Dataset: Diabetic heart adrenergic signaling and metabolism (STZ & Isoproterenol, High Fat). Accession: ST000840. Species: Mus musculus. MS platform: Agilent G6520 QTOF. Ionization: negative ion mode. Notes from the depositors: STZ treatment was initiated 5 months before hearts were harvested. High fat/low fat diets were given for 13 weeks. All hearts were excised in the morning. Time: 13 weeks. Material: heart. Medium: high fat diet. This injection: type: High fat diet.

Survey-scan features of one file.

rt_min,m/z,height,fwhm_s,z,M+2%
5.39,343.108,1.0e3,7,-,-
5.39,805.513,9.8e2,36,-,-
5.41,719.452,1.6e3,12,-,-
5.41,211.121,1.6e3,16,-,-
5.41,751.489,1.1e3,20,-,-
5.41,398.125,1.0e3,23,-,-
5.41,442.115,1.0e3,12,-,-
5.41,893.544,8.9e2,27,-,-
5.43,796.498,9.5e2,27,-,-
5.44,180.041,1.1e3,5,-,-
5.44,326.017,1.1e3,12,-,-
5.46,1130.557,9.4e2,35,1,-
5.46,635.183,8.6e2,45,-,-
5.46,278.208,8.3e2,9,-,-
5.48,620.572,2.2e3,118,-,-
5.49,501.223,1.9e3,28,-,-
5.49,919.593,1.8e3,36,-,-
5.51,436.082,2.6e3,36,1,-
5.51,710.159,8.9e2,24,-,-
5.51,1109.588,8.7e2,25,1,48
5.53,770.489,1.1e3,13,-,-
5.54,313.222,2.2e3,25,-,-
5.54,920.595,1.2e3,32,-,-
5.54,488.113,9.1e2,13,-,-
5.54,744.517,9.0e2,39,-,-
5.56,1073.601,4.6e3,30,-,-
5.56,108.012,4.0e3,40,-,-
5.56,573.109,1.6e3,12,-,-
5.56,115.051,1.6e3,45,-,-
5.56,825.520,1.1e3,25,-,-
5.56,794.520,9.2e2,27,-,-
5.58,421.109,2.9e3,33,-,-
5.58,173.107,1.6e3,17,-,-
5.59,304.037,3.5e3,39,-,-
5.59,761.536,1.4e3,17,-,-
5.59,271.088,1.3e3,21,-,-
5.61,478.062,1.8e3,41,-,-
5.61,241.175,1.3e3,8,-,-
5.63,1074.608,2.6e3,39,-,-
5.63,167.097,1.3e3,14,-,-
5.64,177.031,1.2e3,31,-,-
5.64,269.225,1.1e3,8,-,-
5.64,134.020,9.4e2,11,-,-
5.66,1048.597,4.6e3,36,1,-
5.66,609.165,2.5e3,40,-,-
5.68,536.134,2.5e3,31,-,-
5.68,1075.611,1.3e3,42,-,-
5.68,407.137,1.3e3,157,-,-
5.68,342.986,1.1e3,38,-,-
5.68,789.500,9.2e2,42,-,-
5.68,243.181,8.8e2,41,-,-
5.69,543.117,2.5e3,26,-,-
5.69,718.213,2.4e3,28,-,-
5.69,1108.584,1.3e3,28,-,-
5.69,1056.598,1.1e3,28,-,-
5.69,763.533,1.0e3,30,-,-
5.69,455.103,8.4e2,34,-,-
5.69,228.192,8.3e2,27,-,-
5.71,292.155,2.0e3,40,-,-
5.71,211.067,1.9e3,116,-,-
5.71,161.035,1.7e3,81,-,-
5.71,185.107,8.7e2,34,-,-
5.73,341.074,1.3e3,21,-,-
5.73,393.354,1.1e3,44,-,-
5.73,239.154,8.9e2,11,-,-
5.74,239.063,2.4e3,69,-,-
5.74,573.099,1.7e3,9,-,-
5.74,615.069,9.3e2,18,-,-
5.74,610.166,8.9e2,34,-,-
5.76,581.207,1.5e3,33,-,-
5.76,719.217,1.0e3,19,-,-
5.76,806.519,8.9e2,17,-,-
5.78,627.473,2.6e3,35,-,-
5.78,1050.605,1.1e3,38,-,-
5.78,442.111,9.2e2,32,-,-
5.79,285.085,2.4e3,163,-,-
5.79,696.231,2.0e3,29,-,-
5.79,326.019,1.7e3,40,-,-
5.79,382.973,9.5e2,24,-,-
5.79,311.274,9.0e2,35,-,-
5.79,827.506,8.6e2,31,-,-
5.81,59.009,4.3e3,84,-,-
5.81,327.013,4.0e3,46,-,-
5.81,488.115,1.7e3,31,1,-
5.81,222.079,1.5e3,9,-,-
5.81,479.153,9.8e2,127,1,-
5.83,464.134,5.1e3,31,-,-
5.83,340.989,2.0e3,40,-,-
5.83,857.330,1.7e3,22,-,-
5.83,845.519,1.5e3,28,-,-
5.83,836.516,1.4e3,30,-,-
5.83,522.466,1.2e3,57,1,-
5.83,429.354,8.3e2,22,-,-
5.84,1084.579,1.0e3,38,-,-
5.88,465.139,1.9e3,32,-,-
5.88,892.554,1.6e3,98,-,-
5.88,751.490,1.1e3,10,-,-
5.88,646.586,9.5e2,111,1,-
5.88,430.164,8.5e2,27,-,-
5.88,544.104,8.3e2,13,-,-
5.89,486.116,4.5e3,33,1,-
5.89,165.081,2.9e3,23,1,-
5.89,466.133,2.0e3,34,-,-
5.89,647.216,1.6e3,32,1,43
5.89,625.235,1.6e3,27,-,-
5.89,180.048,1.5e3,36,-,-
5.91,748.480,2.4e3,50,-,-
5.91,1024.598,1.2e3,31,-,-
5.91,483.096,1.0e3,32,-,-
5.92,628.478,1.2e3,33,1,-
5.92,706.606,9.6e2,81,-,-
5.92,341.079,9.2e2,7,-,-
5.92,756.523,8.6e2,10,-,-
5.94,289.041,3.5e3,28,-,-
5.94,680.590,1.6e3,134,1,-
5.96,488.226,1.4e3,43,-,-
5.96,893.563,1.3e3,59,-,-
5.96,271.087,1.3e3,57,-,-
5.96,711.913,1.0e3,92,-,-
5.96,582.486,9.9e2,54,-,-
5.97,722.457,1.4e3,66,-,-
5.97,157.003,9.7e2,22,-,-
5.99,196.063,5.1e3,58,-,-
5.99,780.520,2.4e3,65,-,-
5.99,254.062,1.2e3,40,-,-
6.01,155.097,2.9e3,17,-,-
6.02,721.452,2.1e3,65,-,-
6.02,217.017,1.2e3,31,-,-
6.04,101.017,1.5e3,42,-,-
6.04,558.442,1.5e3,72,-,-
6.04,160.088,1.4e3,46,-,-
6.06,761.544,1.6e3,50,-,-
6.06,341.088,9.9e2,11,-,-
6.06,764.520,8.4e2,63,-,-
6.07,849.554,2.6e3,67,-,-
6.07,193.043,8.5e2,7,-,-
6.09,147.075,1.4e3,55,-,-
6.09,894.561,9.3e2,22,-,-
6.11,825.512,1.8e3,49,-,-
6.11,895.575,1.0e3,16,-,-
6.12,367.340,3.4e3,51,1,-
6.12,695.438,1.4e3,61,-,-
6.12,781.522,1.3e3,64,-,-
6.12,221.107,1.0e3,14,-,-
6.14,309.260,1.7e3,5,-,-
6.14,222.088,9.4e2,10,-,-
6.14,727.452,9.2e2,8,-,-
6.16,773.502,4.6e3,59,-,-
6.16,824.515,3.2e3,91,-,-
6.16,159.092,1.7e3,18,-,-
6.16,110.968,1.5e3,13,-,-
6.16,806.524,1.3e3,23,-,-
6.17,887.589,2.1e3,93,-,-
6.17,538.168,2.0e3,60,-,-
6.17,92.921,1.0e3,58,-,-
6.21,1159.951,1.0e3,313,-,-
6.21,753.445,1.0e3,30,-,-
6.21,269.064,9.6e2,10,-,-
6.22,850.547,3.9e3,102,-,-
6.22,888.590,1.3e3,97,1,-
6.22,262.115,9.1e2,28,-,-
6.24,249.132,2.6e3,45,-,-
6.24,540.166,8.8e2,46,-,-
6.26,882.520,1.2e3,29,-,-
6.26,616.445,8.7e2,44,-,-
6.27,869.554,5.1e3,59,-,-
6.27,848.553,4.8e3,77,-,-
6.27,198.060,1.9e3,64,-,-
6.29,343.105,1.8e3,18,-,-
6.29,796.505,9.7e2,27,-,-
6.31,211.067,1.9e3,122,-,-
6.31,764.509,9.1e2,25,-,-
6.37,730.462,9.1e2,11,-,-
6.37,208.058,8.4e2,14,-,-
6.39,895.579,1.4e3,56,1,-
6.39,858.546,1.1e3,22,-,-
6.39,800.514,8.3e2,32,-,-
6.41,171.122,8.9e2,8,-,-
6.42,171.092,1.6e3,26,-,-
6.42,243.034,1.4e3,27,-,-
6.42,381.080,8.7e2,21,-,-
6.44,812.506,1.7e3,71,1,53
6.44,172.947,1.6e3,49,-,-
6.44,806.529,1.4e3,7,-,-
6.46,343.107,2.1e3,75,-,-
6.46,876.516,8.6e2,18,-,-
6.47,171.125,9.6e2,29,-,-
6.49,744.511,2.5e3,77,-,-
6.49,726.478,8.8e2,20,-,-
6.51,847.584,1.5e3,114,-,-
6.51,647.291,1.1e3,34,-,-
6.51,730.451,1.1e3,67,-,-
6.52,851.549,1.9e3,102,-,-
6.52,221.056,1.7e3,33,-,-
6.52,752.520,1.5e3,30,-,-
6.52,242.066,1.4e3,66,-,-
6.52,882.507,1.0e3,15,-,-
6.54,825.525,1.4e3,22,-,-
6.54,289.041,8.4e2,11,-,-
6.55,858.525,9.7e2,22,-,-
